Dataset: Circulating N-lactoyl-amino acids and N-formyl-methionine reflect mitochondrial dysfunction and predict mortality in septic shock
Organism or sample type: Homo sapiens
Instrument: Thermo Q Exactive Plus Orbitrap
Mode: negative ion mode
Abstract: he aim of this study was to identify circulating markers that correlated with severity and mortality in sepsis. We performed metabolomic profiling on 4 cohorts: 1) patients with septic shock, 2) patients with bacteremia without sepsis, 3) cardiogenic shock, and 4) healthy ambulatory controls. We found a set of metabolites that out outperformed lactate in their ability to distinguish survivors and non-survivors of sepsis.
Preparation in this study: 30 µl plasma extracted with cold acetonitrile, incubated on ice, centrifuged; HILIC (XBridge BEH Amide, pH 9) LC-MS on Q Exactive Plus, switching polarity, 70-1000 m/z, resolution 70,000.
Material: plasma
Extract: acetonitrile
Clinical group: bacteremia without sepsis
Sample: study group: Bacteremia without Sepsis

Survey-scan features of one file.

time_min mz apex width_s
4.86 348.070 1.1e5 5
4.86 200.969 8.8e4 7
4.86 351.011 7.9e4 8
4.86 125.900 7.3e4 7
4.86 150.056 7.3e4 9
4.86 368.948 5.8e4 7
4.86 118.005 4.9e4 29
4.86 331.092 4.7e4 6
4.86 80.965 4.7e4 7
4.86 135.971 4.1e4 50
4.86 165.023 3.8e4 8
4.86 135.895 3.3e4 13
4.88 198.075 6.1e5 6
4.88 227.961 5.8e5 6
4.88 117.069 3.6e5 5
4.88 134.895 3.5e5 11
4.88 98.949 3.5e5 18
4.88 307.047 2.6e5 6
4.88 156.053 2.5e5 13
4.88 144.067 2.3e5 7
4.88 278.981 1.6e5 11
4.88 451.103 1.5e5 5
4.88 346.966 1.4e5 6
4.88 136.892 1.3e5 8
4.88 156.064 1.2e5 9
4.88 92.026 1.1e5 44
4.88 136.007 7.5e4 7
4.88 84.046 7.2e4 5
4.88 134.865 6.6e4 14
4.88 411.032 6.1e4 8
4.88 212.060 5.7e4 5
4.88 292.034 5.4e4 6
4.88 491.999 5.3e4 5
4.88 373.044 3.2e4 14
4.88 215.015 3.0e4 20
4.90 257.078 3.5e5 5
4.90 273.000 3.2e5 6
4.90 286.978 2.6e5 6
4.90 543.015 2.6e5 5
4.90 210.038 2.2e5 13
4.90 285.095 2.2e5 7
4.90 124.004 2.1e5 5
4.90 326.109 2.0e5 7
4.90 150.017 1.7e5 8
4.90 251.018 1.7e5 4
4.90 349.125 1.4e5 5
4.90 124.053 1.3e5 6
4.90 279.060 1.1e5 5
4.90 345.097 9.3e4 6
4.90 623.022 8.9e4 5
4.90 104.036 7.7e4 5
4.90 124.023 7.5e4 6
4.90 185.994 7.3e4 7
4.90 189.041 6.6e4 7
4.90 316.045 6.0e4 8
4.90 480.053 5.7e4 5
4.90 138.020 3.9e4 27
4.90 343.995 3.6e4 15
4.90 284.268 3.0e4 36
4.90 132.946 2.8e4 9
4.92 275.032 6.2e5 6
4.92 418.001 5.0e5 6
4.92 126.012 2.7e5 7
4.92 124.011 1.9e5 11
4.92 125.004 1.7e5 7
4.92 353.007 1.6e5 7
4.92 338.110 1.4e5 7
4.92 302.001 1.2e5 6
4.92 297.973 1.1e5 5
4.92 123.961 8.8e4 6
4.92 310.997 7.9e4 5
4.92 183.963 7.8e4 8
4.92 174.077 6.4e4 7
4.92 232.020 6.2e4 7
4.92 310.009 5.5e4 6
4.92 221.985 4.7e4 6
4.92 81.953 4.1e4 8
4.92 187.098 3.4e4 7
4.92 132.057 2.5e4 13
4.94 255.088 3.1e5 12
4.94 181.966 2.3e5 8
4.94 208.985 1.9e5 7
4.94 288.014 1.8e5 11
4.94 164.000 1.7e5 8
4.94 357.110 1.5e5 5
4.94 334.082 1.2e5 7
4.94 100.946 1.2e5 27
4.94 246.003 7.5e4 7
4.94 143.916 5.6e4 41
4.94 216.078 5.6e4 8
4.94 116.935 5.0e4 8
4.94 261.979 4.9e4 8
4.94 328.006 4.9e4 6
4.94 397.116 4.0e4 15
4.94 208.006 3.7e4 8
4.96 169.062 2.5e5 9
4.96 192.030 1.5e5 12
4.96 370.017 6.8e4 11
4.96 194.026 5.7e4 9
4.98 293.069 2.7e5 5
4.98 102.056 2.6e5 7
4.98 181.010 2.2e5 22
4.98 234.976 1.8e5 54
4.98 93.010 1.4e5 241
4.98 141.012 5.9e4 40
4.98 292.042 3.6e4 7
4.99 116.973 2.6e5 7
4.99 245.043 1.7e5 8
4.99 261.029 1.5e5 8
4.99 193.018 8.8e4 12
4.99 118.970 7.9e4 8
4.99 247.041 6.8e4 7
4.99 242.985 3.3e4 6
5.01 82.954 6.1e5 27
5.01 128.072 6.0e5 6
5.01 160.062 3.4e5 6
5.01 142.051 2.5e5 8
5.01 108.030 1.1e5 13
5.01 340.125 7.1e4 5
5.03 95.014 6.5e5 3
5.03 85.005 5.7e5 40
5.03 180.034 4.5e5 9
5.03 278.062 4.1e5 5
5.03 308.135 2.7e5 5
5.03 360.098 2.0e5 9
5.03 115.053 1.7e5 6
5.03 387.026 1.1e5 6
5.03 320.112 1.0e5 16
5.03 192.088 9.6e4 24
5.05 370.182 6.8e5 8
5.05 291.103 6.7e5 10
5.05 175.073 6.3e5 6
5.05 287.052 4.9e5 6
5.05 305.023 4.3e5 9
5.05 296.135 3.7e5 7
5.05 125.007 3.5e5 8
5.05 106.023 3.3e5 12
5.05 187.073 2.8e5 6
5.05 132.067 2.7e5 6
5.05 292.140 2.7e5 14
5.05 111.020 2.6e5 7
5.05 326.146 2.5e5 7
5.05 313.116 2.1e5 7
5.05 332.166 1.8e5 7
5.05 567.317 1.6e5 15
5.05 173.093 1.5e5 8
5.05 116.060 1.4e5 5
5.05 253.081 1.3e5 5
5.05 313.105 1.2e5 14
5.05 107.024 1.1e5 9
5.05 328.984 1.1e5 8
5.05 100.004 1.0e5 76
5.05 309.088 9.7e4 6
5.05 345.016 8.9e4 10
5.05 238.994 8.2e4 8
5.05 383.066 7.1e4 6
5.05 134.046 7.0e4 10
5.07 103.040 6.2e5 33
5.07 272.098 4.8e5 10
5.07 275.108 4.2e5 10
5.07 124.003 3.0e5 7
5.07 128.005 3.0e5 14
5.07 321.081 2.8e5 15
5.07 302.155 2.6e5 6
5.07 298.160 2.1e5 14
5.07 246.981 2.1e5 15
5.07 225.055 2.0e5 15
5.07 113.020 1.9e5 13
5.07 186.077 1.8e5 14
5.07 264.073 1.8e5 13
5.07 201.038 1.6e5 15
5.07 201.113 1.3e5 3
5.07 185.057 1.3e5 5
5.07 403.083 1.0e5 15
5.07 178.072 1.0e5 16
5.07 314.092 9.7e4 7
5.07 353.157 8.8e4 7
5.07 92.975 7.6e4 31
5.07 172.098 6.1e4 13
5.09 401.698 6.4e5 7
5.09 269.088 5.2e5 12
5.09 404.708 5.1e5 7
5.09 278.118 3.6e5 10
5.09 135.048 3.2e5 7
5.09 494.740 2.8e5 7
5.09 217.048 2.7e5 7
5.09 84.009 2.3e5 12
5.09 147.030 2.3e5 26
5.09 219.046 1.9e5 8
5.09 118.045 1.9e5 7
5.09 118.037 1.9e5 10
5.09 179.028 1.7e5 8
5.09 185.048 1.4e5 8
5.09 334.127 1.3e5 13
5.09 259.013 1.3e5 5
5.09 235.020 1.2e5 16
5.09 328.107 1.1e5 8
5.09 624.339 1.1e5 8
5.09 243.135 1.1e5 14
5.09 127.015 8.0e4 34
